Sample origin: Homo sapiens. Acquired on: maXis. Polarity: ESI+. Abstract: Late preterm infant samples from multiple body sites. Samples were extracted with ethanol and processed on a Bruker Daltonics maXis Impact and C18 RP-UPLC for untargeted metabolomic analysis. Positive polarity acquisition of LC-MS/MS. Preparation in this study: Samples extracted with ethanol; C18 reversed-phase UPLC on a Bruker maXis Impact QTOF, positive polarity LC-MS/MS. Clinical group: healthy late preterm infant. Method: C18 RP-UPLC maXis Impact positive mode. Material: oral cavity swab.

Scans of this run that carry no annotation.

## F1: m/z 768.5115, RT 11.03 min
Peak m/z | Relative
:-: | :-:
764.5297 | 166
764.8633 | 999
765.1959 | 600
765.5339 | 244
765.8654 | 114
766.2050 | 42

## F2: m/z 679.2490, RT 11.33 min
Peak m/z | Relative
:-: | :-:
337.1039 | 465
338.1057 | 60
365.1346 | 999
366.1353 | 223
495.2688 | 83
607.3867 | 58

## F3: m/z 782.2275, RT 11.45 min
Peak m/z | Relative
:-: | :-:
99.0826 | 399
115.0739 | 307
117.0898 | 999
157.1045 | 485
175.1318 | 931
186.1225 | 507
273.1898 | 258
313.1992 | 381
371.2395 | 282
380.2433 | 500
380.7447 | 258
389.2503 | 388
409.2671 | 437
409.7686 | 653
429.2853 | 256
438.2874 | 915
438.7958 | 576
447.2942 | 562
467.3102 | 445
467.8127 | 423
495.3269 | 269
496.3285 | 849
505.3322 | 421
525.3537 | 549
554.3715 | 668
563.3696 | 326
583.4015 | 318
583.8937 | 379
612.4078 | 313
621.4238 | 770
622.4294 | 238
641.9323 | 318
679.4612 | 624
680.4615 | 430
737.5082 | 534
738.5080 | 282

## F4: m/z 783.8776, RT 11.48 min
Peak m/z | Relative
:-: | :-:
99.0816 | 34
115.0770 | 36
117.0907 | 84
175.1324 | 54
186.1234 | 68
313.2021 | 42
371.2391 | 37
380.2462 | 77
380.7476 | 43
389.2495 | 91
409.2669 | 94
409.7727 | 53
438.2890 | 157
438.7919 | 55
447.2920 | 119
467.3096 | 143
467.8127 | 45
468.3161 | 43
496.3303 | 130
496.8304 | 49
497.3293 | 38
505.3390 | 72
525.3521 | 65
525.8524 | 56
554.3767 | 34
554.8704 | 34
563.3772 | 40
583.3915 | 61
583.9002 | 38
612.4192 | 66
621.4160 | 59
641.9381 | 34
679.4581 | 56
737.4975 | 95
738.5045 | 39
783.8752 | 999

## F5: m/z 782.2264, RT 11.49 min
Peak m/z | Relative
:-: | :-:
115.0756 | 300
117.0916 | 592
157.1035 | 233
157.1230 | 326
175.1316 | 999
186.1236 | 381
215.1482 | 239
233.1757 | 596
351.2242 | 263
371.2386 | 249
380.2510 | 625
380.7470 | 295
389.2483 | 314
409.2727 | 477
409.7696 | 519
429.2832 | 247
438.2897 | 705
438.7839 | 350
447.2948 | 542
467.3106 | 970
467.8118 | 481
496.3317 | 838
496.8325 | 333
505.3331 | 436
506.3389 | 261
525.3558 | 639
525.8495 | 324
554.3736 | 565
554.8707 | 276
563.3750 | 623
583.3900 | 349
612.4163 | 290
621.4188 | 625
641.4381 | 240
679.4607 | 635
737.4992 | 503

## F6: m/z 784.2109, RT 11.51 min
Peak m/z | Relative
:-: | :-:
117.0904 | 99
157.1039 | 77
157.1224 | 66
175.1321 | 69
273.1855 | 62
342.2214 | 40
351.7292 | 43
380.2477 | 79
389.2540 | 43
409.2666 | 136
409.7662 | 57
438.2898 | 136
447.2937 | 103
467.3095 | 128
467.8034 | 67
496.3316 | 127
496.8316 | 114
505.3396 | 77
506.3374 | 55
525.3550 | 102
525.8513 | 83
526.3532 | 53
554.3757 | 63
554.8756 | 95
555.3739 | 42
563.3761 | 76
583.3997 | 49
583.8961 | 47
612.4111 | 57
612.9150 | 53
621.4193 | 73
622.4243 | 45
670.4531 | 39
679.4600 | 83
737.5032 | 94
784.2115 | 999

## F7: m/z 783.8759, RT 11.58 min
Peak m/z | Relative
:-: | :-:
115.0765 | 35
117.0898 | 43
157.1040 | 44
157.1203 | 40
175.1322 | 59
186.1241 | 41
215.1451 | 54
233.1725 | 36
273.1876 | 30
351.2322 | 32
380.2442 | 61
380.7459 | 35
389.2515 | 57
409.2668 | 93
409.7726 | 37
438.2902 | 74
438.7939 | 58
447.2891 | 79
467.3099 | 146
467.8109 | 54
496.3300 | 109
496.8312 | 48
505.3318 | 59
525.3494 | 83
525.8561 | 67
554.3753 | 48
554.8802 | 36
563.3725 | 42
583.3877 | 40
583.9005 | 51
612.4114 | 38
621.4282 | 37
641.4295 | 31
679.4630 | 81
737.5093 | 74
783.8755 | 999

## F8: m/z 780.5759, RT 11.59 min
Peak m/z | Relative
:-: | :-:
87.0438 | 207
117.0916 | 466
175.1317 | 471
186.1246 | 466
215.1476 | 301
233.1737 | 299
342.2194 | 271
351.2274 | 266
380.2451 | 560
389.2488 | 414
409.2708 | 689
409.7652 | 359
438.2890 | 999
438.7906 | 420
439.2860 | 219
447.2930 | 725
467.3104 | 687
467.8083 | 448
468.3125 | 213
496.3294 | 570
496.8338 | 420
505.3303 | 377
525.3541 | 475
525.8493 | 490
554.3712 | 576
554.8744 | 349
563.3744 | 400
583.3969 | 418
583.8948 | 239
584.3992 | 203
612.4084 | 249
621.4200 | 428
670.9608 | 262
679.4643 | 463
680.4653 | 293
737.5012 | 463

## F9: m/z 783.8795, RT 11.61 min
Peak m/z | Relative
:-: | :-:
99.0813 | 37
117.0913 | 57
157.1036 | 37
157.1250 | 32
175.1325 | 57
186.1225 | 70
215.1447 | 39
313.1964 | 34
351.2251 | 27
380.2469 | 70
380.7512 | 35
389.2472 | 52
409.2647 | 93
409.7706 | 28
438.2888 | 114
438.7966 | 52
447.2940 | 77
467.3091 | 118
467.8162 | 62
496.3279 | 130
496.8365 | 59
505.3333 | 76
525.3544 | 68
525.8547 | 50
554.3707 | 100
563.3795 | 67
583.3954 | 56
583.8953 | 35
612.4116 | 55
621.4254 | 49
641.4381 | 27
679.4600 | 51
719.4940 | 28
737.4982 | 77
738.5096 | 29
783.8764 | 999

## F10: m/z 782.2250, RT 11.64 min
Peak m/z | Relative
:-: | :-:
115.0749 | 308
117.0912 | 833
157.1028 | 335
175.1324 | 646
186.1241 | 302
215.1453 | 340
233.1733 | 470
244.1677 | 404
313.1942 | 284
342.2184 | 304
380.2483 | 670
389.2510 | 616
409.2671 | 999
409.7682 | 399
438.2869 | 974
438.7860 | 461
447.2918 | 920
467.3108 | 993
467.8146 | 481
496.3341 | 989
496.8334 | 347
505.3348 | 766
525.3527 | 817
525.8564 | 389
554.3697 | 473
554.8680 | 437
563.3743 | 597
564.3781 | 299
583.3967 | 529
583.8978 | 372
621.4205 | 519
641.4328 | 286
679.4633 | 670
680.4637 | 314
737.5011 | 697
738.5079 | 407

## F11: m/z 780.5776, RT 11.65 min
Peak m/z | Relative
:-: | :-:
99.0807 | 311
117.0916 | 709
157.1205 | 432
175.1339 | 616
186.1246 | 695
215.1457 | 282
233.1758 | 424
244.1655 | 263
313.1967 | 286
331.2107 | 278
371.2414 | 249
380.2449 | 404
380.7468 | 271
389.2482 | 445
409.2664 | 693
409.7678 | 651
438.2888 | 999
438.7904 | 475
447.2929 | 640
467.3093 | 765
467.8103 | 770
496.3306 | 948
496.8326 | 412
505.3364 | 348
525.3474 | 814
525.8525 | 402
554.3680 | 549
554.8742 | 352
563.3768 | 698
583.3903 | 361
583.8911 | 257
612.4141 | 300
621.4179 | 630
679.4570 | 398
737.4998 | 525
738.5154 | 305

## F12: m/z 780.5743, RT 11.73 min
Peak m/z | Relative
:-: | :-:
87.0453 | 219
99.0817 | 226
117.0917 | 656
157.1220 | 252
175.1328 | 440
233.1737 | 363
244.1660 | 246
273.1851 | 204
313.2005 | 287
351.2222 | 272
380.2473 | 350
389.2510 | 429
409.2655 | 599
409.7662 | 200
438.2905 | 906
438.7954 | 313
447.2938 | 485
467.3091 | 999
467.8113 | 490
468.3034 | 292
496.3316 | 952
496.8311 | 433
505.3371 | 371
525.3538 | 530
525.8548 | 346
554.3765 | 611
554.8780 | 373
563.3739 | 442
583.3982 | 358
583.8958 | 289
612.4135 | 360
612.9202 | 200
621.4199 | 305
679.4545 | 361
737.5079 | 637
738.5074 | 215

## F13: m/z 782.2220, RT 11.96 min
Peak m/z | Relative
:-: | :-:
115.0778 | 355
175.1344 | 408
186.1230 | 447
313.2035 | 344
380.2448 | 508
389.2507 | 400
408.2584 | 228
409.2645 | 433
438.2885 | 400
438.7891 | 594
447.2937 | 289
467.3131 | 999
467.8055 | 255
496.3299 | 780
496.8311 | 450
525.3463 | 397
525.8461 | 389
554.3754 | 486
563.3710 | 230
612.4141 | 375
621.4173 | 391
679.4661 | 416
737.5022 | 516
738.4994 | 305
